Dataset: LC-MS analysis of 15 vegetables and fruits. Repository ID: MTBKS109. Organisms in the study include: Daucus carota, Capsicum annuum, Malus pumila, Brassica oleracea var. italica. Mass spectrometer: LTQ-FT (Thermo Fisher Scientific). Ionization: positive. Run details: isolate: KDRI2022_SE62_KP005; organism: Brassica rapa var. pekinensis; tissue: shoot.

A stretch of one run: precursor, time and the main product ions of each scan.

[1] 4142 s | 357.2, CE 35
mz = np.array([199.0, 209.0, 245.2, 269.1, 283.2, 315.6, 321.3, 339.2])
int = np.array([4, 3, 3, 2, 3, 4, 8, 100])

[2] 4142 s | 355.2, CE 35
mz = np.array([243.2, 255.1, 261.1, 267.0, 313.9, 319.2, 327.2, 331.8, 337.2])
int = np.array([2, 2, 2, 3, 38, 4, 3, 6, 100])

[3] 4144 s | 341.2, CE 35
mz = np.array([307.2, 325.2])
int = np.array([3, 100])

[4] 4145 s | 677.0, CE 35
mz = np.array([332.3, 378.5, 401.5, 455.4, 478.1, 490.5, 493.4, 503.4, 577.2, 578.6, 579.5, 603.2, 630.3, 631.2, 641.1, 642.6, 658.3, 659.6])
int = np.array([21, 17, 14, 18, 20, 18, 16, 13, 16, 13, 20, 42, 13, 15, 13, 17, 51, 100])

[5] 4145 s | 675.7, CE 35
mz = np.array([239.1, 243.0, 261.0, 301.1, 369.3, 387.0, 427.3, 442.5, 456.1, 463.3, 512.4, 540.2, 561.6, 599.6, 636.4, 639.4, 655.5, 657.2])
int = np.array([56, 53, 57, 69, 88, 45, 84, 64, 60, 61, 56, 58, 62, 72, 73, 100, 59, 74])

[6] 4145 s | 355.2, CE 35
mz = np.array([225.1, 261.1, 267.2, 297.3, 313.7, 319.2, 331.7, 337.3])
int = np.array([2, 3, 3, 2, 29, 6, 5, 100])

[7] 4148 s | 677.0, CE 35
mz = np.array([374.8, 427.4, 441.0, 457.3, 512.7, 529.5, 541.2, 552.4, 561.5, 576.4, 581.2, 589.5, 606.1, 619.8, 624.7, 630.0, 658.3, 659.1])
int = np.array([33, 49, 26, 45, 48, 38, 36, 48, 40, 51, 34, 40, 49, 48, 100, 51, 92, 30])

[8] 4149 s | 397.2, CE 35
mz = np.array([205.0, 219.2, 276.3, 281.4, 283.0, 297.1, 298.2, 299.3, 311.3, 323.2, 325.2, 353.2, 361.2, 376.3, 378.4, 379.3, 380.2, 397.5])
int = np.array([3, 3, 8, 3, 8, 3, 5, 17, 4, 4, 6, 3, 6, 3, 5, 100, 9, 4])

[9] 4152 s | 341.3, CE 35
mz = np.array([307.3, 325.2])
int = np.array([4, 100])

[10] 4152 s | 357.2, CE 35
mz = np.array([199.2, 245.1, 263.4, 269.2, 315.8, 321.2, 339.3])
int = np.array([2, 7, 4, 4, 4, 9, 100])

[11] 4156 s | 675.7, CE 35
mz = np.array([319.4, 359.0, 405.0, 471.2, 497.2, 527.3, 543.3, 559.4, 569.4, 578.7, 587.4, 601.8, 602.4, 604.0, 628.9, 639.4, 657.5, 658.2])
int = np.array([13, 36, 15, 25, 13, 11, 14, 14, 8, 25, 13, 8, 27, 55, 41, 71, 100, 23])

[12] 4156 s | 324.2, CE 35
mz = np.array([151.1, 212.0, 260.3, 268.1, 278.2, 306.2])
int = np.array([15, 4, 2, 100, 28, 21])
